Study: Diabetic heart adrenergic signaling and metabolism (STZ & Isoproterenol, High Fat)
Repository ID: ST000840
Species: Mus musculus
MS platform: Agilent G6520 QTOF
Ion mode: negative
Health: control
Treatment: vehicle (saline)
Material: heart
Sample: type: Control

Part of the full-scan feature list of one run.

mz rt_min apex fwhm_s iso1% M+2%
912.100 9.35 9.4e2 18 - -
169.011 9.37 3.7e3 10 - -
686.098 9.37 3.7e3 15 - -
429.015 9.37 3.6e3 19 - -
978.624 9.37 3.3e3 24 66 -
576.008 9.37 3.1e3 17 23 83
649.202 9.37 2.9e3 17 - -
336.084 9.37 2.5e3 19 - -
650.120 9.37 1.9e3 16 - -
372.057 9.37 1.9e3 20 - -
232.037 9.37 1.8e3 22 - -
671.175 9.37 1.5e3 14 - -
67.026 9.37 1.3e3 19 - -
411.969 9.37 1.3e3 8 - -
854.145 9.37 1.2e3 14 - -
373.983 9.37 1.1e3 29 - -
687.080 9.37 1.1e3 14 - -
542.029 9.37 9.6e2 21 - -
329.072 9.38 1.5e3 19 - -
701.454 9.38 1.3e3 32 47 -
395.092 9.38 1.3e3 21 - -
635.962 9.38 1.0e3 15 - -
431.010 9.40 2.8e3 16 - -
525.110 9.40 2.5e3 17 - -
541.107 9.40 2.5e3 19 - -
597.064 9.40 2.5e3 13 - -
744.055 9.40 2.0e3 14 - -
504.056 9.40 1.9e3 24 - -
750.517 9.40 1.6e3 97 47 -
700.462 9.40 1.3e3 32 - -
94.920 9.40 1.1e3 11 - -
914.098 9.40 1.1e3 11 - -
144.060 9.40 9.5e2 15 - -
893.045 9.40 9.5e2 20 - -
285.087 9.40 8.7e2 40 - -
303.220 9.40 7.9e2 41 - -
561.084 9.42 2.7e3 17 - -
707.153 9.42 1.9e3 15 - -
656.555 9.42 1.5e3 73 - -
746.049 9.42 1.5e3 17 - -
183.007 9.42 1.3e3 28 - -
729.133 9.42 1.2e3 14 - -
709.138 9.42 1.2e3 7 - -
540.106 9.43 1.7e3 20 - -
364.108 9.43 1.3e3 17 38 -
583.068 9.43 1.2e3 19 - -
767.104 9.43 1.1e3 13 - -
765.112 9.43 1.1e3 14 - -
657.018 9.43 1.0e3 16 - -
876.135 9.43 8.0e2 11 - -
150.011 9.45 1.8e3 27 - -
547.088 9.45 1.7e3 16 - -
488.968 9.45 1.5e3 15 - -
263.016 9.45 1.4e3 14 - -
172.053 9.45 1.2e3 17 - -
102.052 9.45 1.2e3 23 - -
519.059 9.45 1.2e3 4 - -
309.058 9.45 1.1e3 10 - -
804.008 9.45 1.0e3 13 - -
621.039 9.45 9.0e2 8 - -
397.056 9.47 2.9e3 19 - -
371.986 9.47 2.6e3 32 - -
395.038 9.47 2.1e3 8 - -
463.026 9.47 1.8e3 20 - -
599.060 9.47 1.7e3 19 - -
358.065 9.47 1.5e3 20 - -
486.972 9.47 1.5e3 17 - -
472.978 9.47 1.1e3 20 - -
465.919 9.47 1.0e3 23 - -
271.987 9.47 9.7e2 9 - -
655.019 9.47 9.6e2 13 - -
417.078 9.47 8.1e2 7 - -
264.984 9.48 4.1e3 21 - -
226.990 9.48 3.3e3 23 - -
415.020 9.48 3.1e3 20 22 42
260.968 9.48 2.3e3 20 - -
228.057 9.48 1.7e3 21 - -
262.966 9.48 1.4e3 19 - -
452.996 9.48 1.3e3 14 - -
563.080 9.48 1.2e3 16 - -
619.042 9.48 1.2e3 17 - -
126.986 9.48 1.1e3 14 - -
274.001 9.48 9.2e2 9 - -
284.999 9.48 9.0e2 12 - -
766.034 9.48 8.7e2 9 - -
455.011 9.50 2.1e3 19 - -
570.260 9.50 2.1e3 24 36 -
450.996 9.50 1.9e3 19 - -
180.998 9.50 1.4e3 20 - -
429.944 9.50 1.1e3 25 - -
503.020 9.50 8.9e2 19 - -
103.035 9.52 2.5e3 21 - -
411.975 9.52 1.5e3 19 - -
597.987 9.52 1.1e3 19 - -
306.987 9.52 9.1e2 29 - -
578.938 9.53 1.1e3 14 - -
556.956 9.53 9.9e2 12 - -
715.237 9.53 9.3e2 21 - -
637.186 9.53 9.0e2 82 - -
394.043 9.53 8.8e2 18 - -
